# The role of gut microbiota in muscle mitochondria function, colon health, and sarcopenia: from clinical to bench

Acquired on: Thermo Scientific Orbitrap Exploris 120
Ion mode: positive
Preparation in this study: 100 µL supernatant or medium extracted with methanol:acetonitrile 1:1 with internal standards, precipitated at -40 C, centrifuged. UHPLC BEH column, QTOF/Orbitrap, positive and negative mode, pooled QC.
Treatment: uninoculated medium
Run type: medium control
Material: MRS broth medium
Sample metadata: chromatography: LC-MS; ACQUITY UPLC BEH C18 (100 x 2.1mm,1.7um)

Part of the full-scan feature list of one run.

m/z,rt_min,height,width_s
670.1,1.60,8.9e5,14
196.1,1.60,8.8e5,6
1018.3,1.60,8.8e5,3
954.6,1.60,8.5e5,17
988.0,1.60,6.8e5,12
922.6,1.60,6.6e5,5
918.1,1.60,6.2e5,11
964.6,1.60,5.8e5,11
965.0,1.60,5.7e5,12
511.3,1.61,8.2e6,11
1025.2,1.61,8.0e6,29
1025.7,1.61,4.8e6,26
511.8,1.61,3.9e6,13
989.0,1.61,2.5e6,10
989.3,1.61,1.9e6,11
912.5,1.61,1.7e6,11
989.1,1.61,1.4e6,13
914.6,1.61,1.3e6,7
1002.1,1.61,1.1e6,9
990.6,1.61,1.1e6,3
931.1,1.61,1.1e6,3
642.4,1.61,9.4e5,14
618.1,1.61,7.4e5,19
988.3,1.61,7.1e5,6
979.3,1.61,6.4e5,13
1039.2,1.61,5.8e5,3
691.8,1.61,5.5e5,7
976.1,1.61,5.5e5,6
214.1,1.62,6.1e6,7
665.8,1.62,3.7e6,17
230.1,1.62,2.2e6,9
642.1,1.62,1.7e6,12
75.0,1.62,1.4e6,8
364.2,1.62,7.0e5,7
698.8,1.62,6.2e5,7
481.3,1.62,5.5e5,5
156.1,1.63,2.8e6,5
158.1,1.63,2.8e6,5
691.1,1.63,1.2e6,10
271.2,1.63,9.4e5,5
313.1,1.63,7.3e5,7
617.7,1.63,6.8e5,18
174.1,1.63,5.6e5,4
666.1,1.65,2.9e6,14
1004.3,1.65,1.2e6,10
311.1,1.65,1.0e6,6
691.4,1.65,8.4e5,9
994.7,1.65,8.1e5,14
684.8,1.65,6.6e5,7
330.2,1.65,5.8e5,9
987.3,1.65,5.6e5,10
344.3,1.67,8.6e6,7
465.8,1.67,8.3e6,11
680.8,1.67,3.0e6,18
864.6,1.67,2.3e6,23
656.4,1.67,1.8e6,15
224.1,1.67,1.8e6,5
656.8,1.67,1.5e6,19
512.3,1.67,1.4e6,10
657.1,1.67,1.1e6,11
76.6,1.67,1.0e6,15
1017.3,1.67,9.8e5,6
681.4,1.67,8.3e5,5
366.2,1.67,7.1e5,5
696.1,1.67,6.1e5,13
170.1,1.67,5.4e5,12
414.2,1.67,5.3e5,3
994.3,1.68,8.0e5,7
190.1,1.68,7.4e5,7
1018.0,1.69,1.4e6,10
1011.1,1.69,1.1e6,6
1017.7,1.69,8.5e5,15
503.3,1.69,8.4e5,6
713.1,1.69,6.4e5,15
1010.0,1.69,5.9e5,7
257.1,1.70,5.2e6,5
1046.7,1.70,5.0e6,8
1047.2,1.70,4.8e6,10
680.4,1.70,3.4e6,20
679.8,1.70,3.0e6,16
703.1,1.70,2.5e6,18
886.6,1.70,2.2e6,21
909.1,1.70,2.2e6,16
887.1,1.70,2.0e6,20
1018.3,1.70,1.5e6,7
1018.7,1.70,1.4e6,11
1003.3,1.70,1.3e6,11
78.2,1.70,1.0e6,16
913.5,1.70,8.8e5,8
1009.3,1.70,7.4e5,8
105.1,1.70,7.1e5,3
987.6,1.70,7.0e5,17
1024.2,1.70,5.8e5,5
990.2,1.70,5.8e5,6
763.5,1.71,1.0e6,5
975.6,1.71,1.0e6,21
626.7,1.71,8.9e5,13
699.1,1.71,7.5e5,19
127.1,1.71,6.9e5,35
1045.7,1.71,6.7e5,7
533.3,1.72,5.1e6,9
242.1,1.72,4.5e6,10
680.1,1.72,3.5e6,19
533.8,1.72,3.1e6,10
908.6,1.72,2.4e6,15
275.2,1.72,2.3e6,7
732.8,1.72,1.4e6,13
671.8,1.72,1.1e6,11
297.1,1.72,1.0e6,3
647.4,1.72,9.4e5,17
1019.0,1.72,9.3e5,9
932.1,1.72,8.6e5,15
662.1,1.72,8.0e5,15
1032.0,1.72,7.9e5,13
995.0,1.72,7.9e5,7
779.1,1.72,7.2e5,8
1009.0,1.72,6.6e5,10
1031.3,1.72,6.3e5,6
1046.3,1.72,6.0e5,7
728.1,1.72,5.9e5,10
676.4,1.73,6.8e5,9
187.1,1.74,2.2e6,5
1033.0,1.74,1.9e6,9
695.8,1.74,1.8e6,9
705.1,1.74,1.7e6,3
1048.2,1.74,1.6e6,5
671.4,1.74,1.5e6,21
1033.7,1.74,1.5e6,11
956.5,1.74,1.2e6,5
151.1,1.74,1.1e6,4
142.0,1.74,1.0e6,4
739.1,1.74,1.0e6,5
997.6,1.74,9.6e5,18
258.1,1.74,9.1e5,10
699.5,1.74,8.4e5,9
779.6,1.74,7.5e5,7
1009.7,1.74,6.9e5,9
789.9,1.74,6.5e5,6
988.3,1.74,6.4e5,5
936.6,1.74,6.2e5,17
575.9,1.75,8.0e6,8
695.1,1.75,3.8e6,13
213.1,1.75,3.7e6,5
1069.2,1.75,3.4e6,11
137.1,1.75,3.1e6,4
694.4,1.75,2.9e6,18
695.5,1.75,2.5e6,19
164.1,1.75,2.2e6,5
717.8,1.75,1.8e6,8
1033.4,1.75,1.5e6,9
1032.7,1.75,1.1e6,11
865.6,1.75,9.9e5,9
747.1,1.75,8.8e5,17
1023.7,1.75,8.7e5,13
126.1,1.75,8.4e5,5
1032.3,1.75,7.0e5,11
1048.7,1.75,7.0e5,18
1017.0,1.75,5.9e5,14
779.3,1.75,5.6e5,5
209.1,1.77,7.0e6,4
1068.7,1.77,3.1e6,11
1047.2,1.77,2.7e6,3
671.1,1.77,1.8e6,14
460.3,1.77,1.2e6,8
1018.3,1.77,1.1e6,3
79.9,1.77,8.2e5,10
647.8,1.77,5.7e5,7
1054.7,1.77,5.4e5,15
292.1,1.78,7.1e6,4
525.2,1.78,4.2e6,3
709.8,1.78,3.6e6,13
555.4,1.78,3.1e6,9
694.8,1.78,3.0e6,10
710.1,1.78,2.7e6,14
734.5,1.78,2.5e6,11
709.1,1.78,2.4e6,9
686.1,1.78,1.6e6,7
314.1,1.78,1.3e6,4
1047.4,1.78,1.2e6,5
225.1,1.78,1.2e6,4
212.1,1.78,1.1e6,4
686.4,1.78,1.0e6,10
790.3,1.78,1.0e6,3
1033.2,1.78,9.0e5,9
1038.7,1.78,8.0e5,9
1055.7,1.78,7.7e5,11
1092.2,1.78,7.3e5,19
408.2,1.78,7.2e5,13
954.1,1.78,7.0e5,13
713.8,1.78,6.8e5,19
720.8,1.78,6.7e5,6
360.1,1.78,6.4e5,7
686.8,1.78,6.4e5,4
611.7,1.78,5.9e5,23
1023.3,1.78,5.9e5,11
714.1,1.78,5.8e5,11
1061.4,1.78,5.4e5,10
283.1,1.79,7.6e6,5
505.3,1.79,5.7e6,4
299.0,1.79,2.0e6,5
